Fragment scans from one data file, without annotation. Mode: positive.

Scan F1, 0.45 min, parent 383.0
203.0 Th, 1000
364.1 Th, 428
365.0 Th, 339
366.0 Th, 217
367.2 Th, 107
190.9 Th, 95
372.5 Th, 92
322.1 Th, 88
351.2 Th, 84
352.1 Th, 83

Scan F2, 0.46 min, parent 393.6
379.2 Th, 1000
377.3 Th, 587
252.1 Th, 392
238.0 Th, 370
295.2 Th, 233
239.1 Th, 217
378.3 Th, 195
253.1 Th, 191
175.0 Th, 186
161.0 Th, 108

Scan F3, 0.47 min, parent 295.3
252.1 Th, 1000
160.9 Th, 709
134.9 Th, 670
253.2 Th, 231
120.0 Th, 225
148.0 Th, 224
266.2 Th, 174
278.1 Th, 155
162.0 Th, 150
237.9 Th, 118

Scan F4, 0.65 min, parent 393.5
377.2 Th, 1000
379.3 Th, 633
252.1 Th, 456
295.1 Th, 423
238.0 Th, 349
175.0 Th, 282
239.0 Th, 269
378.2 Th, 256
253.1 Th, 236
161.0 Th, 168

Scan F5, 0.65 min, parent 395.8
379.2 Th, 1000
238.1 Th, 300
380.2 Th, 253
239.1 Th, 206
252.1 Th, 193
253.1 Th, 137
362.3 Th, 93
377.3 Th, 77
161.0 Th, 66
175.1 Th, 54

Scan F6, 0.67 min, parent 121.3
92.8 Th, 1000
93.9 Th, 411
80.9 Th, 237
102.9 Th, 201
103.9 Th, 157
79.9 Th, 88
90.8 Th, 80
78.9 Th, 50
95.0 Th, 40
109.8 Th, 38

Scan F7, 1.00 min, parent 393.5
377.3 Th, 1000
379.2 Th, 919
252.0 Th, 539
238.0 Th, 438
295.1 Th, 433
175.0 Th, 310
253.1 Th, 277
378.2 Th, 271
239.0 Th, 267
161.0 Th, 177

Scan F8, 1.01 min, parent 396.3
380.2 Th, 1000
239.1 Th, 269
238.0 Th, 158
253.1 Th, 156
379.2 Th, 133
381.2 Th, 131
378.2 Th, 125
240.1 Th, 117
363.3 Th, 99
254.1 Th, 84

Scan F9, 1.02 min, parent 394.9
379.2 Th, 1000
238.1 Th, 320
380.3 Th, 286
239.1 Th, 254
252.0 Th, 226
253.1 Th, 185
378.2 Th, 148
362.3 Th, 105
377.2 Th, 82
174.9 Th, 72

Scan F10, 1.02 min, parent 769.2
751.4 Th, 1000
650.3 Th, 918
568.3 Th, 853
750.5 Th, 452
668.4 Th, 428
651.3 Th, 407
752.4 Th, 258
569.3 Th, 203
733.3 Th, 178
454.2 Th, 157

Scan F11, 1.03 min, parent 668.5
568.3 Th, 1000
650.3 Th, 516
649.3 Th, 128
567.4 Th, 92
569.3 Th, 79
651.2 Th, 47
468.4 Th, 39
467.3 Th, 29
566.7 Th, 25
355.2 Th, 23

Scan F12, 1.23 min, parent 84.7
56.8 Th, 1000
55.9 Th, 697
66.8 Th, 585
67.9 Th, 27
55.3 Th, 11

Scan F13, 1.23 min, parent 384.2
203.0 Th, 1000
366.1 Th, 327
204.0 Th, 322
365.1 Th, 244
229.1 Th, 225
367.1 Th, 111
340.2 Th, 71
269.0 Th, 66
374.1 Th, 62
375.2 Th, 59

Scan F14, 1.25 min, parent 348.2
330.2 Th, 1000
329.1 Th, 661
305.2 Th, 367
303.1 Th, 257
320.0 Th, 251
185.0 Th, 241
289.0 Th, 211
304.4 Th, 207
331.1 Th, 183
321.0 Th, 170

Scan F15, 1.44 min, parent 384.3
366.1 Th, 1000
365.1 Th, 679
202.9 Th, 532
367.2 Th, 317
229.1 Th, 276
368.1 Th, 181
339.1 Th, 167
204.0 Th, 154
325.1 Th, 144
252.0 Th, 135

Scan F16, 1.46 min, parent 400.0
250.1 Th, 1000
382.1 Th, 792
298.0 Th, 490
381.0 Th, 408
389.9 Th, 142
383.2 Th, 114
356.1 Th, 78
284.1 Th, 71
371.3 Th, 66
384.4 Th, 66

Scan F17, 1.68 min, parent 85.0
56.8 Th, 1000
55.7 Th, 435
66.9 Th, 390
67.8 Th, 33

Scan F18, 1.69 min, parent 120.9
92.8 Th, 1000
102.8 Th, 540
73.9 Th, 232
101.8 Th, 232
93.8 Th, 137
91.0 Th, 68
104.0 Th, 66
91.8 Th, 40
78.9 Th, 36
79.9 Th, 15

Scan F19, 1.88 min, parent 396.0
380.2 Th, 1000
378.2 Th, 381
239.0 Th, 290
379.2 Th, 216
363.1 Th, 194
238.0 Th, 174
377.1 Th, 154
239.9 Th, 151
253.0 Th, 139
381.3 Th, 124

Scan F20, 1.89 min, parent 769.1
751.4 Th, 1000
650.3 Th, 858
568.3 Th, 845
651.3 Th, 527
750.5 Th, 422
752.4 Th, 336
668.3 Th, 328
569.4 Th, 267
733.4 Th, 223
454.1 Th, 151

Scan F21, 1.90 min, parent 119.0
57.8 Th, 1000
58.7 Th, 949
71.8 Th, 828
92.9 Th, 241
90.9 Th, 205
102.9 Th, 156
101.9 Th, 101
100.9 Th, 101
72.8 Th, 83
100.0 Th, 20

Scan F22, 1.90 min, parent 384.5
202.9 Th, 1000
203.9 Th, 919
366.1 Th, 583
365.1 Th, 371
367.1 Th, 361
368.2 Th, 246
229.1 Th, 220
201.1 Th, 153
324.0 Th, 150
339.1 Th, 114

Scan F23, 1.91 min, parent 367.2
348.2 Th, 1000
130.0 Th, 569
323.2 Th, 359
338.3 Th, 293
235.2 Th, 290
349.2 Th, 280
322.2 Th, 254
294.1 Th, 240
237.1 Th, 213
339.2 Th, 203

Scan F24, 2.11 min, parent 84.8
56.7 Th, 1000
55.8 Th, 792
66.8 Th, 290

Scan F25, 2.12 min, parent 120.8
92.8 Th, 1000
102.8 Th, 357
73.8 Th, 217
101.9 Th, 200
93.9 Th, 85
91.8 Th, 57
91.0 Th, 54
79.0 Th, 36
104.0 Th, 24
74.9 Th, 13

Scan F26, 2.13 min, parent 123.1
94.8 Th, 1000
81.8 Th, 889
80.8 Th, 199
99.8 Th, 146
82.8 Th, 99
93.8 Th, 81
95.9 Th, 44
105.9 Th, 38
100.9 Th, 34
106.9 Th, 26

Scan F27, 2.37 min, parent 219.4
176.1 Th, 1000
159.0 Th, 992
117.0 Th, 508
201.1 Th, 450
176.9 Th, 238
200.2 Th, 202
133.0 Th, 196
151.0 Th, 84
203.1 Th, 71
202.1 Th, 70

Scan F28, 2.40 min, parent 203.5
142.9 Th, 1000
185.1 Th, 552
186.0 Th, 189
162.0 Th, 104
113.0 Th, 76
160.8 Th, 28

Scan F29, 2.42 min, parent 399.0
250.1 Th, 1000
381.2 Th, 381
298.0 Th, 358
380.3 Th, 347
382.1 Th, 167
207.0 Th, 99
339.2 Th, 94
389.6 Th, 84
136.0 Th, 51
267.1 Th, 37

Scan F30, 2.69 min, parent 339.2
321.3 Th, 1000
303.3 Th, 479
322.2 Th, 223
304.3 Th, 127
240.2 Th, 72
254.2 Th, 69
226.1 Th, 61
268.2 Th, 60
212.1 Th, 60
282.2 Th, 49

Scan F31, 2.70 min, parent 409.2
376.2 Th, 1000
377.2 Th, 283
250.1 Th, 271
266.0 Th, 245
395.2 Th, 216
378.2 Th, 178
362.3 Th, 172
221.0 Th, 142
393.2 Th, 125
391.3 Th, 118

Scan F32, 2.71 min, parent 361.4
244.9 Th, 1000
342.1 Th, 891
343.0 Th, 854
213.9 Th, 831
344.1 Th, 820
304.2 Th, 572
325.0 Th, 555
300.3 Th, 422
281.0 Th, 407
338.5 Th, 391

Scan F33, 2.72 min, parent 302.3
259.0 Th, 1000
283.1 Th, 740
284.0 Th, 588
285.0 Th, 326
243.0 Th, 321
245.0 Th, 260
216.9 Th, 223
259.9 Th, 213
256.1 Th, 204
274.1 Th, 198

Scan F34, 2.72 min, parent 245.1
170.9 Th, 1000
188.9 Th, 175
188.1 Th, 141
185.0 Th, 85
161.2 Th, 57
225.3 Th, 39
210.1 Th, 34

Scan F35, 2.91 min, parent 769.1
751.3 Th, 1000
650.3 Th, 938
568.3 Th, 869
651.3 Th, 552
750.3 Th, 431
668.3 Th, 426
752.4 Th, 329
569.3 Th, 271
733.5 Th, 191
652.4 Th, 146

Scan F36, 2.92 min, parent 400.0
382.1 Th, 1000
381.1 Th, 813
250.0 Th, 765
298.0 Th, 299
383.2 Th, 236
390.2 Th, 184
389.7 Th, 138
339.0 Th, 136
286.0 Th, 123
356.1 Th, 119

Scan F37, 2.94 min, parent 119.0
71.8 Th, 1000
92.9 Th, 443
90.8 Th, 435
58.8 Th, 415
57.8 Th, 374
102.9 Th, 251
101.8 Th, 114
72.9 Th, 73
76.9 Th, 29
101.0 Th, 25

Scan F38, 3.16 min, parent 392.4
377.2 Th, 1000
295.1 Th, 416
252.0 Th, 410
175.0 Th, 261
378.2 Th, 253
253.0 Th, 201
238.1 Th, 195
230.1 Th, 180
360.3 Th, 175
239.0 Th, 168

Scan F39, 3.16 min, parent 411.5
395.2 Th, 1000
378.3 Th, 706
392.3 Th, 502
379.3 Th, 143
396.3 Th, 122
393.2 Th, 119
240.1 Th, 101
255.1 Th, 72
382.3 Th, 62
254.2 Th, 37

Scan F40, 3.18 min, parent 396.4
255.0 Th, 1000
254.0 Th, 840
268.0 Th, 723
377.3 Th, 356
378.3 Th, 351
367.2 Th, 273
324.1 Th, 257
352.2 Th, 249
147.9 Th, 186
269.0 Th, 180

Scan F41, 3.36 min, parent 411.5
395.2 Th, 1000
378.3 Th, 691
392.3 Th, 278
396.2 Th, 269
379.3 Th, 255
393.2 Th, 146
240.1 Th, 76
382.3 Th, 72
255.1 Th, 66
394.2 Th, 58

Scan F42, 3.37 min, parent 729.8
711.3 Th, 1000
710.3 Th, 892
610.4 Th, 867
611.4 Th, 421
401.2 Th, 399
528.3 Th, 389
712.2 Th, 386
319.2 Th, 367
385.3 Th, 340
386.1 Th, 316

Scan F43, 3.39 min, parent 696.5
596.4 Th, 1000
678.3 Th, 523
597.3 Th, 261
677.2 Th, 174
679.3 Th, 134
496.4 Th, 57
595.4 Th, 50
579.4 Th, 26
634.4 Th, 24
650.3 Th, 21

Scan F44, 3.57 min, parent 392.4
377.2 Th, 1000
295.1 Th, 446
252.0 Th, 401
378.2 Th, 283
174.9 Th, 258
238.0 Th, 229
253.1 Th, 217
239.1 Th, 203
230.1 Th, 195
360.3 Th, 180

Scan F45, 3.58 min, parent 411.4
395.2 Th, 1000
378.3 Th, 705
392.2 Th, 325
396.2 Th, 276
393.2 Th, 245
379.3 Th, 228
365.0 Th, 177
213.1 Th, 164
382.3 Th, 118
383.1 Th, 99

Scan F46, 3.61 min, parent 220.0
158.9 Th, 1000
200.9 Th, 646
202.9 Th, 444
177.0 Th, 312
176.0 Th, 292
202.0 Th, 227
191.0 Th, 173
172.9 Th, 122
177.9 Th, 119
149.0 Th, 115

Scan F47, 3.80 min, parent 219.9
176.0 Th, 1000
158.9 Th, 848
201.0 Th, 744
202.0 Th, 589
176.9 Th, 483
116.8 Th, 377
132.8 Th, 277
173.0 Th, 228
119.0 Th, 192
192.1 Th, 183

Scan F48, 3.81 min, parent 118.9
71.8 Th, 1000
57.8 Th, 556
58.9 Th, 403
90.9 Th, 293
92.9 Th, 85
102.9 Th, 59
73.0 Th, 58
101.9 Th, 43
101.0 Th, 28
76.9 Th, 22

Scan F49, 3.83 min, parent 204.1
184.9 Th, 1000
142.8 Th, 884
186.0 Th, 418
143.9 Th, 243
112.8 Th, 188
161.9 Th, 148
175.0 Th, 141
186.9 Th, 126
69.8 Th, 125
191.8 Th, 119

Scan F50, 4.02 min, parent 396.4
380.3 Th, 1000
239.0 Th, 255
379.2 Th, 205
378.2 Th, 175
253.1 Th, 174
238.0 Th, 148
381.3 Th, 145
240.0 Th, 125
363.2 Th, 105
254.1 Th, 93

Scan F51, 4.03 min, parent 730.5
611.3 Th, 1000
411.2 Th, 910
319.2 Th, 887
529.4 Th, 683
401.2 Th, 668
612.3 Th, 181
519.2 Th, 177
530.5 Th, 169
712.2 Th, 147
412.3 Th, 147

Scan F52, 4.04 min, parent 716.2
319.2 Th, 1000
597.3 Th, 855
397.2 Th, 849
515.4 Th, 677
401.2 Th, 526
596.4 Th, 217
398.2 Th, 213
598.3 Th, 182
320.2 Th, 156
516.4 Th, 156

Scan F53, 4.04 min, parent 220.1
175.9 Th, 1000
158.9 Th, 632
201.9 Th, 423
116.9 Th, 411
201.0 Th, 323
177.0 Th, 269
203.0 Th, 242
132.9 Th, 161
191.0 Th, 107
161.0 Th, 92

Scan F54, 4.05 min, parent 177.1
160.9 Th, 1000
116.9 Th, 475
148.9 Th, 144
136.8 Th, 81
159.9 Th, 59
150.1 Th, 43
146.2 Th, 37
155.0 Th, 26
63.7 Th, 26
133.9 Th, 23

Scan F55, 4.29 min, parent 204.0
142.9 Th, 1000
184.9 Th, 434
186.1 Th, 191
144.1 Th, 82
112.9 Th, 80
175.0 Th, 73
161.9 Th, 70
160.9 Th, 64
187.1 Th, 46
192.1 Th, 40

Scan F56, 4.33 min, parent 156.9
111.9 Th, 1000
109.9 Th, 321
73.8 Th, 105
112.8 Th, 55
96.7 Th, 49
129.9 Th, 35
110.9 Th, 23
70.9 Th, 17
137.9 Th, 16

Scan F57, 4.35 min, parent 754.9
737.3 Th, 1000
636.3 Th, 941
554.3 Th, 940
736.4 Th, 527
654.2 Th, 344
454.2 Th, 244
637.4 Th, 212
719.5 Th, 203
537.3 Th, 141
653.3 Th, 134

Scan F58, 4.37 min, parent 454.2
437.2 Th, 1000
392.3 Th, 600
393.3 Th, 534
410.3 Th, 505
436.2 Th, 414
408.1 Th, 120
419.2 Th, 83
380.3 Th, 81
308.0 Th, 74
364.1 Th, 36

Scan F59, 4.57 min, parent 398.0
379.2 Th, 1000
380.2 Th, 724
382.2 Th, 662
369.3 Th, 336
381.2 Th, 262
353.2 Th, 161
207.0 Th, 118
240.1 Th, 115
388.2 Th, 113
365.4 Th, 108

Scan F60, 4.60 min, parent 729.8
319.1 Th, 1000
710.3 Th, 922
411.2 Th, 899
711.2 Th, 751
611.5 Th, 621
713.1 Th, 621
401.3 Th, 584
712.3 Th, 534
529.4 Th, 533
612.4 Th, 458

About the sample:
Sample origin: Streptomyces coelicolor
MS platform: LTQ FT
Preparation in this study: nanoDESI-MS directly from colonies on agar; polar and non-polar extraction solvents; LTQ FT instrument.
Method: nanoDESI-MS polar
Time: day 5
Treatment: untreated control
Material: colony on agar
Dataset: Streptomyces coelicolor vs. bacterial signaling molecules
